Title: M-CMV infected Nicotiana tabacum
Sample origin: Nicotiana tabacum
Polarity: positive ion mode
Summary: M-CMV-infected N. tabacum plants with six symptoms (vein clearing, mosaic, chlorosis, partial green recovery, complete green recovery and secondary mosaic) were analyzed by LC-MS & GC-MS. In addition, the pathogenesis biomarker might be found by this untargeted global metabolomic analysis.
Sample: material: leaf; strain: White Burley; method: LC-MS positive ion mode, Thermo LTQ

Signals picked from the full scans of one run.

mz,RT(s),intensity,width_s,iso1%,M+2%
247.1,130,1.5e4,3,-,-
565.7,130,1.3e4,5,-,-
173.1,131,3.8e4,2,-,-
130.1,132,2.0e4,6,-,-
253.2,132,1.6e4,3,-,-
246.1,133,1.2e4,9,-,-
295.1,133,2.4e4,11,-,-
526.8,133,1.5e4,5,-,-
351.5,134,2.0e4,2,-,-
330.2,134,1.8e4,3,-,-
297.1,134,1.5e4,3,-,-
301.1,134,4.8e4,2,-,-
599.6,134,4.4e4,1,42,-
303.3,134,4.2e4,2,-,-
264.0,134,2.0e4,3,-,-
231.2,134,1.8e4,4,-,-
423.2,134,1.4e4,4,-,-
322.9,134,6.0e4,2,33,17
328.1,134,2.9e4,2,-,-
378.0,134,2.0e4,3,-,-
483.3,134,1.8e4,2,20,-
423.5,134,1.6e4,4,-,-
438.4,135,6.9e4,2,32,26
392.3,135,3.3e4,2,27,-
361.3,135,1.6e4,2,-,-
488.1,135,4.7e4,2,45,-
370.3,135,2.2e4,2,-,-
496.0,135,1.9e4,2,-,-
515.2,135,1.9e4,2,53,-
554.2,135,1.5e4,1,47,-
684.4,135,1.4e4,4,-,-
369.5,135,1.3e4,4,-,-
441.1,136,4.9e4,2,24,-
312.2,136,2.0e4,3,-,-
518.1,136,2.0e4,2,-,-
372.1,136,1.5e4,2,-,-
519.1,136,1.4e4,2,33,-
417.3,136,5.6e4,2,-,-
283.2,136,1.8e4,3,-,-
340.8,136,1.7e4,3,-,-
536.2,136,1.5e4,14,-,-
343.7,136,1.3e4,4,-,-
443.5,136,1.2e4,3,42,-
208.2,136,5.3e4,3,-,-
294.1,136,2.1e4,4,-,-
486.3,136,1.4e4,3,-,-
414.1,137,2.9e4,2,32,-
385.3,137,1.9e4,2,-,-
319.3,137,1.3e4,3,-,-
413.3,137,1.3e4,4,-,-
227.1,137,2.3e4,2,-,-
409.0,137,2.1e4,2,-,-
134.0,137,2.0e4,37,-,-
293.0,137,1.7e4,2,-,-
276.3,137,1.6e4,2,-,-
284.1,138,6.9e4,2,22,-
289.2,138,2.3e4,2,-,-
342.2,138,1.5e4,3,-,-
336.0,138,1.5e4,2,-,-
726.6,138,1.2e4,2,-,-
298.2,138,5.6e4,2,15,-
338.2,138,3.2e4,2,27,-
358.3,139,2.3e4,2,-,-
270.1,139,1.3e4,6,-,-
119.0,139,2.2e4,22,-,-
265.3,139,2.2e4,2,-,-
236.0,139,2.0e4,4,-,-
421.6,139,1.3e4,3,-,-
162.1,140,2.6e4,20,-,-
550.3,140,1.9e4,2,-,-
456.2,140,1.9e4,2,-,-
383.3,140,2.4e4,2,40,25
377.9,140,2.0e4,2,-,-
882.8,140,1.6e4,2,37,14
336.3,140,1.5e4,3,-,-
312.2,141,2.8e4,3,33,-
177.0,141,1.7e4,3,-,-
351.9,141,1.5e4,4,-,-
726.6,141,1.4e4,2,-,-
342.1,141,5.9e4,2,20,-
392.3,141,4.3e4,2,24,18
473.2,141,2.3e4,2,41,25
347.2,141,2.3e4,2,-,-
334.9,142,1.4e4,6,-,-
599.6,142,3.5e4,2,42,11
408.1,142,1.2e4,6,26,-
323.3,142,4.3e4,2,-,-
252.2,143,1.8e4,5,-,-
518.9,143,1.5e4,3,39,28
194.0,143,6.7e4,2,-,-
268.1,143,1.5e4,4,-,-
152.0,144,6.4e4,3,-,-
100.0,144,1.4e4,23,-,-
335.1,144,1.2e4,2,-,-
502.1,145,3.3e4,3,53,14
340.1,145,2.9e4,3,25,-
230.1,145,1.5e4,4,-,-
340.3,145,3.5e4,3,20,-
260.1,145,2.6e4,2,-,-
353.1,145,2.2e4,2,-,-
226.1,145,2.2e4,3,-,-
380.2,145,1.4e4,3,-,-
174.1,146,3.9e4,2,-,-
502.4,146,1.7e4,3,-,-
265.2,146,1.5e4,4,-,-
442.1,146,6.1e4,2,11,-
442.6,146,2.8e4,3,-,-
519.2,147,2.0e4,2,-,-
151.1,147,4.6e4,22,-,-
172.1,147,2.7e4,10,-,-
137.1,147,1.5e4,22,-,-
85.1,148,3.5e4,21,-,-
189.1,148,1.7e4,22,-,-
389.5,148,4.5e4,5,-,-
583.7,148,3.7e4,4,-,-
294.3,148,3.2e4,3,-,-
355.1,148,1.6e4,2,-,-
258.2,148,1.5e4,3,-,-
292.5,149,4.3e4,4,29,-
372.2,149,3.0e4,3,34,-
118.0,149,4.4e4,37,-,-
685.1,149,2.9e4,2,25,21
564.5,149,2.3e4,2,31,-
216.1,149,2.2e4,22,-,-
322.9,149,2.1e4,3,-,-
297.0,149,1.4e4,12,-,-
272.2,150,2.4e4,4,-,-
446.2,150,2.1e4,12,-,-
242.1,150,1.7e4,4,-,-
80.2,150,1.6e4,21,-,-
106.9,150,1.2e4,22,-,-
262.3,151,2.6e4,2,-,-
350.4,151,1.3e4,2,-,-
145.1,151,3.4e4,10,-,-
276.0,151,2.5e4,2,-,-
330.3,151,1.9e4,2,-,-
263.2,151,1.4e4,3,-,-
581.7,151,1.3e4,5,47,-
227.1,151,5.5e4,2,-,-
496.5,151,4.7e4,2,-,-
146.0,151,4.5e4,2,-,-
497.5,151,2.9e4,2,36,14
604.2,151,2.7e4,3,-,-
249.1,151,1.3e4,5,-,-
371.9,152,6.0e4,2,25,-
370.1,152,3.5e4,2,-,-
356.2,152,2.6e4,2,-,-
355.1,152,2.2e4,3,-,-
377.3,152,1.9e4,2,-,-
201.0,152,3.9e4,7,-,-
301.2,152,3.8e4,23,-,-
305.2,152,2.6e4,24,-,-
281.2,152,2.3e4,5,-,-
371.2,152,2.3e4,3,-,-
86.1,152,1.2e4,23,-,-
413.2,153,2.7e4,2,-,-
405.5,153,1.4e4,5,-,-
314.2,153,1.2e4,3,-,-
389.6,153,3.8e4,3,-,-
668.0,153,1.7e4,3,-,-
232.1,154,2.6e4,3,-,-
230.1,154,2.1e4,2,-,-
129.1,155,1.7e4,22,-,-
294.2,155,1.4e4,5,-,-
433.3,155,3.3e4,2,-,-
295.3,156,4.4e4,3,-,-
94.2,156,3.2e4,31,-,-
293.1,156,1.6e4,6,-,-
174.1,156,6.2e4,2,-,-
84.0,156,4.8e4,37,-,-
370.1,156,2.2e4,2,-,-
252.1,156,4.2e4,2,-,-
365.3,156,3.6e4,2,-,-
355.1,156,3.6e4,2,-,-
258.3,156,2.6e4,3,-,-
143.1,156,2.2e4,31,-,-
303.4,156,2.0e4,7,-,-
219.1,157,6.0e4,2,-,-
179.2,157,4.8e4,2,-,-
215.0,157,3.3e4,2,-,-
213.1,157,3.1e4,4,-,-
220.1,157,2.7e4,6,-,-
251.0,157,2.2e4,2,-,-
229.1,157,1.8e4,4,-,-
380.3,157,1.7e4,2,-,-
228.2,157,1.6e4,5,-,-
256.2,157,1.3e4,5,-,-
237.1,157,1.2e4,3,-,-
225.2,157,3.1e4,2,-,-
250.2,157,1.8e4,2,-,-
387.2,157,1.5e4,5,-,-
631.7,157,1.3e4,5,-,-
604.7,157,1.2e4,2,-,-
577.8,158,2.1e4,2,-,-
450.2,158,2.1e4,3,-,-
240.2,158,1.9e4,2,-,-
290.7,158,1.9e4,3,-,-
456.3,158,1.6e4,2,-,-
471.3,158,1.6e4,2,-,-
248.2,158,1.6e4,2,-,-
140.1,158,1.4e4,2,-,-
269.2,158,1.4e4,9,-,-
388.0,158,1.3e4,4,-,-
221.2,158,4.0e4,2,-,-
336.3,158,3.7e4,2,-,-
545.1,158,2.4e4,2,33,-
468.8,158,2.2e4,2,-,-
306.3,158,1.6e4,3,-,-
469.9,158,1.3e4,1,46,-
190.2,158,5.5e4,2,-,-
300.0,158,3.9e4,2,-,-
357.4,158,3.3e4,2,-,-
436.5,158,2.6e4,3,-,-
427.1,158,2.6e4,2,-,-
557.7,158,2.3e4,2,-,-
433.4,158,1.9e4,4,-,-
364.3,158,1.6e4,2,-,-
580.5,158,1.4e4,2,-,-
428.2,158,1.3e4,3,-,-
439.2,159,4.7e4,2,44,29
167.2,159,3.5e4,2,-,-
329.3,159,3.4e4,2,-,-
373.6,159,2.9e4,2,-,-
558.7,159,2.9e4,2,55,-
344.3,159,1.9e4,3,-,-
435.8,159,1.7e4,3,-,-
330.3,159,1.5e4,2,-,-
442.2,159,1.4e4,1,-,-
354.1,159,5.9e4,2,-,-
575.2,159,5.3e4,2,33,-
434.2,159,3.7e4,2,-,-
590.1,159,3.3e4,2,-,-
288.2,159,2.5e4,10,-,-
435.1,159,2.0e4,2,-,-
513.1,159,2.0e4,4,-,-
407.1,159,2.0e4,3,-,-
572.8,159,1.9e4,4,-,-
589.2,159,1.8e4,2,-,-
614.3,159,1.7e4,3,-,-
259.2,159,1.7e4,4,-,-
443.3,159,1.7e4,2,-,-
437.5,159,1.6e4,4,-,-
620.5,159,1.3e4,3,-,-
258.0,160,5.5e4,2,-,-
591.2,160,5.2e4,2,55,-
606.2,160,4.8e4,2,-,-
384.0,160,4.3e4,2,-,-
216.1,160,4.3e4,2,-,-
621.4,160,3.6e4,2,-,-
628.3,160,3.4e4,2,59,10
381.3,160,3.2e4,2,-,-
611.3,160,3.1e4,2,26,-
613.3,160,2.3e4,2,-,-
568.8,160,2.1e4,4,-,-
382.3,160,2.1e4,2,-,-
422.2,160,2.0e4,4,-,-
453.0,160,1.8e4,2,-,-
400.5,160,1.8e4,5,-,-
423.3,160,1.7e4,4,-,-
346.9,160,1.4e4,2,-,-
522.6,160,1.4e4,2,28,-
616.2,160,1.3e4,4,59,-
622.3,160,6.9e4,2,-,-
607.1,160,6.4e4,2,37,-
596.9,160,4.2e4,3,30,-
366.4,160,3.8e4,4,-,-
609.2,160,3.8e4,3,48,-
217.0,160,3.6e4,2,-,-
573.5,160,2.7e4,3,-,-
413.3,160,2.4e4,2,-,-
318.2,160,1.9e4,7,-,-
722.4,160,1.7e4,2,-,-
110.1,160,1.7e4,2,-,-
447.5,160,1.7e4,3,-,-
327.4,160,1.6e4,4,-,-
319.1,160,1.5e4,2,-,-
569.4,160,1.5e4,3,-,-
257.4,160,1.4e4,3,-,-
459.2,160,1.3e4,4,-,-
206.2,160,6.1e4,3,-,-
389.5,160,5.4e4,2,-,-
183.1,160,3.5e4,3,-,-
453.6,160,2.9e4,4,36,-
245.1,160,2.4e4,3,-,-
316.1,160,2.3e4,4,-,-
631.0,160,2.0e4,1,-,-
458.2,160,1.7e4,3,-,-
605.3,160,1.5e4,2,-,-
414.3,160,1.5e4,2,-,-
268.2,160,1.4e4,2,-,-
243.2,160,1.3e4,10,-,-
599.4,160,1.2e4,3,-,-
380.0,161,1.3e4,2,-,-
483.9,162,2.6e4,3,-,-
191.1,162,2.4e4,6,-,-
114.1,162,1.8e4,6,-,-
493.5,162,1.2e4,2,-,-
150.1,162,5.8e4,9,-,-
725.2,162,2.0e4,3,-,-
407.3,162,2.0e4,2,32,-
702.3,162,1.7e4,3,40,-
567.7,162,1.3e4,3,35,-
363.3,162,3.1e4,5,-,-
210.1,162,2.6e4,6,-,-
158.2,162,1.5e4,6,-,-
134.1,162,1.5e4,6,-,-
725.9,162,1.3e4,5,-,-
334.3,163,5.5e4,2,23,-
333.1,163,5.3e4,2,-,-
295.2,163,3.5e4,7,-,-
498.9,163,3.3e4,4,24,-
499.6,163,2.8e4,3,-,-
336.3,163,2.3e4,2,30,-
357.3,163,5.8e4,3,-,-
713.6,163,2.8e4,1,40,-
460.3,163,2.6e4,3,-,-
301.2,163,2.1e4,6,-,-
192.1,163,1.4e4,5,-,-
444.4,163,1.4e4,3,-,-
309.2,163,1.2e4,5,-,-
85.0,164,3.1e4,6,-,-
465.3,164,2.8e4,2,28,-
265.3,164,2.3e4,2,-,-
209.2,164,2.2e4,18,-,-
179.1,164,1.7e4,6,-,-
414.3,164,1.6e4,2,-,-
452.0,164,3.3e4,4,-,-
212.1,164,2.8e4,3,-,-
457.4,164,2.7e4,2,-,-
403.2,164,1.8e4,3,-,-
434.4,164,1.6e4,10,-,-
190.1,165,3.9e4,3,-,-
296.1,165,2.4e4,5,-,-
838.7,165,2.3e4,2,75,-
452.3,165,1.5e4,4,-,-
309.9,165,1.4e4,3,-,-
302.3,165,1.2e4,4,-,-
468.4,165,1.9e4,2,-,-
236.1,165,1.6e4,5,-,-
484.0,166,3.7e4,4,33,-
298.0,166,1.7e4,2,-,-
311.3,166,1.2e4,8,-,-
326.2,166,2.6e4,2,-,-
508.1,166,2.6e4,2,53,-
143.1,166,2.2e4,7,-,-
441.4,166,1.9e4,3,-,-
556.1,166,1.4e4,3,-,-
489.2,166,1.2e4,7,-,-
331.0,166,5.6e4,4,22,-
290.9,166,3.4e4,5,-,-
498.1,166,3.2e4,2,-,-
738.2,166,2.5e4,2,-,-
501.1,166,2.4e4,2,40,-
283.1,166,2.2e4,4,-,-
230.2,166,2.1e4,3,-,-
423.3,166,2.0e4,4,-,-
510.3,166,1.7e4,1,-,-
261.9,166,1.6e4,2,-,-
154.2,166,1.5e4,4,-,-
516.5,166,1.4e4,5,-,-
591.0,166,1.4e4,5,-,-
381.1,166,1.3e4,3,-,-
479.1,167,6.2e4,3,-,-
849.6,167,6.0e4,2,-,-
224.1,167,6.0e4,3,-,-
853.9,167,5.6e4,2,49,-
852.8,167,5.3e4,2,-,-
561.5,167,4.4e4,3,-,-
656.0,167,3.0e4,2,47,-
233.1,167,2.7e4,3,-,-
387.1,167,2.2e4,2,-,-
384.0,167,2.1e4,4,38,-
428.6,167,1.7e4,3,-,-
229.4,167,1.6e4,2,-,-
495.9,167,1.5e4,3,-,-
726.3,167,1.5e4,2,-,-
469.0,167,1.4e4,6,-,-
464.1,167,1.3e4,4,-,-
873.4,167,1.3e4,4,-,-
652.2,167,1.2e4,2,-,-
351.0,167,5.8e4,2,-,-
479.9,167,4.6e4,2,22,-
376.2,167,3.9e4,2,-,-
653.7,167,3.7e4,3,-,-
377.3,167,3.4e4,2,-,-
996.6,167,3.3e4,2,56,-
378.4,167,3.0e4,2,-,-
397.4,167,2.8e4,3,-,-
367.9,167,2.8e4,3,34,-
386.1,167,2.5e4,2,-,-
582.9,167,2.4e4,2,-,-
486.1,167,2.4e4,3,-,-
285.1,167,2.4e4,2,-,-
482.4,167,2.1e4,3,-,-
619.1,167,2.0e4,4,-,-
382.2,167,2.0e4,2,36,-
284.2,167,1.9e4,4,-,-
371.7,167,1.9e4,2,-,-
156.2,167,1.8e4,5,-,-
419.4,167,1.6e4,2,-,-
